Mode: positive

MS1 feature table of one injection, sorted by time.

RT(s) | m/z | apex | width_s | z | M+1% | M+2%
935 | 617.566 | 2.8e1 | 7 | - | - | -
935 | 645.591 | 2.7e1 | 6 | - | - | -
935 | 306.889 | 2.0e1 | 4 | - | - | -
936 | 591.558 | 5.7e1 | 5 | - | - | -
936 | 658.611 | 5.1e1 | 13 | - | - | -
936 | 637.627 | 3.7e1 | 5 | - | - | -
936 | 143.063 | 2.5e1 | 12 | - | - | -
936 | 157.078 | 5.6e1 | 11 | - | - | -
936 | 623.615 | 4.4e1 | 13 | - | - | -
936 | 511.498 | 2.8e1 | 5 | - | - | -
936 | 514.528 | 2.6e1 | 4 | - | - | -
936 | 800.528 | 2.2e1 | 3 | - | - | -
936 | 486.487 | 1.9e1 | 5 | - | - | -
936 | 341.256 | 1.8e1 | 4 | - | - | -
937 | 182.956 | 6.1e1 | 7 | - | - | -
937 | 494.460 | 4.4e1 | 8 | - | - | -
937 | 715.678 | 1.6e1 | 4 | - | - | -
937 | 137.964 | 1.3e1 | 5 | - | - | -
937 | 605.571 | 4.7e1 | 14 | - | - | -
937 | 506.458 | 4.4e1 | 9 | - | - | -
937 | 676.652 | 4.2e1 | 4 | - | - | -
937 | 597.600 | 3.0e1 | 5 | - | - | -
937 | 601.545 | 2.7e1 | 5 | - | - | -
937 | 696.625 | 1.6e1 | 5 | - | - | -
937 | 542.445 | 1.1e1 | 4 | - | - | -
937 | 467.438 | 1.0e1 | 4 | - | - | -
938 | 648.638 | 5.9e1 | 6 | - | - | -
938 | 512.509 | 5.7e1 | 6 | - | - | -
938 | 482.458 | 5.1e1 | 12 | - | - | -
938 | 621.596 | 3.9e1 | 2 | - | - | -
938 | 528.541 | 3.3e1 | 3 | - | - | -
938 | 652.663 | 3.0e1 | 3 | - | - | -
938 | 496.484 | 6.1e1 | 6 | - | - | -
938 | 662.635 | 4.2e1 | 5 | - | - | -
938 | 687.639 | 1.9e1 | 4 | - | - | -
939 | 607.585 | 5.5e1 | 4 | - | - | -
939 | 583.587 | 3.5e1 | 7 | - | - | -
939 | 704.689 | 3.4e1 | 8 | - | - | -
939 | 165.984 | 3.1e1 | 5 | - | - | -
939 | 661.629 | 3.0e1 | 9 | - | - | -
939 | 668.696 | 1.5e1 | 3 | - | - | -
939 | 471.468 | 1.0e1 | 3 | - | - | -
939 | 553.545 | 6.0e1 | 8 | - | - | -
939 | 520.475 | 6.0e1 | 16 | - | - | -
939 | 614.553 | 5.8e1 | 16 | - | - | -
939 | 630.586 | 5.4e1 | 15 | - | - | -
939 | 158.965 | 2.9e1 | 4 | - | - | -
939 | 684.638 | 2.6e1 | 4 | - | - | -
939 | 700.652 | 2.4e1 | 8 | - | - | -
940 | 553.535 | 6.4e1 | 8 | - | - | -
940 | 633.611 | 4.1e1 | 8 | - | - | -
940 | 523.492 | 3.7e1 | 8 | - | - | -
940 | 584.595 | 2.9e1 | 8 | - | - | -
940 | 490.440 | 1.6e1 | 4 | - | - | -
940 | 526.520 | 6.7e1 | 5 | - | - | -
940 | 596.597 | 6.4e1 | 17 | - | - | -
940 | 624.622 | 6.2e1 | 6 | - | - | -
940 | 660.638 | 5.2e1 | 4 | - | - | -
940 | 628.574 | 4.8e1 | 9 | - | - | -
940 | 541.545 | 3.3e1 | 8 | - | - | -
940 | 686.639 | 3.2e1 | 6 | - | - | -
940 | 665.664 | 2.8e1 | 4 | - | - | -
940 | 456.450 | 1.6e1 | 4 | - | - | -
941 | 572.502 | 4.4e1 | 10 | - | - | -
941 | 656.585 | 4.0e1 | 5 | 1 | 64 | -
941 | 617.574 | 3.8e1 | 7 | - | - | -
941 | 685.621 | 2.5e1 | 7 | - | - | -
941 | 138.972 | 2.4e1 | 13 | - | - | -
941 | 703.683 | 2.1e1 | 4 | - | - | -
941 | 713.633 | 1.5e1 | 3 | - | - | -
941 | 113.962 | 1.4e1 | 6 | - | - | -
941 | 758.725 | 1.2e1 | 5 | - | - | -
941 | 660.626 | 6.0e1 | 13 | - | - | -
941 | 582.593 | 5.5e1 | 6 | - | - | -
941 | 674.640 | 5.0e1 | 6 | - | - | -
941 | 595.587 | 4.1e1 | 8 | - | - | -
941 | 532.479 | 4.1e1 | 5 | - | - | -
941 | 495.459 | 1.7e1 | 5 | - | - | -
942 | 676.650 | 4.9e1 | 3 | - | - | -
942 | 589.541 | 3.8e1 | 12 | - | - | -
942 | 556.560 | 3.8e1 | 8 | - | - | -
942 | 696.619 | 1.9e1 | 4 | - | - | -
942 | 717.706 | 1.5e1 | 7 | - | - | -
942 | 100.953 | 1.4e1 | 7 | - | - | -
942 | 546.487 | 5.8e1 | 5 | 1 | 55 | -
942 | 498.489 | 5.1e1 | 19 | - | - | -
942 | 595.577 | 4.9e1 | 6 | - | - | -
942 | 528.529 | 3.7e1 | 9 | - | - | -
942 | 480.447 | 3.4e1 | 17 | - | - | -
942 | 627.552 | 2.2e1 | 4 | - | - | -
942 | 478.423 | 1.9e1 | 10 | - | - | -
943 | 644.599 | 4.9e1 | 9 | - | - | -
943 | 621.596 | 3.8e1 | 4 | - | - | -
943 | 675.650 | 3.1e1 | 9 | - | - | -
943 | 533.476 | 2.5e1 | 12 | - | - | -
943 | 141.954 | 2.8e1 | 4 | - | - | -
943 | 470.452 | 2.5e1 | 3 | - | - | -
943 | 101.964 | 1.4e1 | 14 | - | - | -
944 | 569.576 | 3.7e1 | 16 | - | - | -
944 | 631.583 | 3.4e1 | 12 | - | - | -
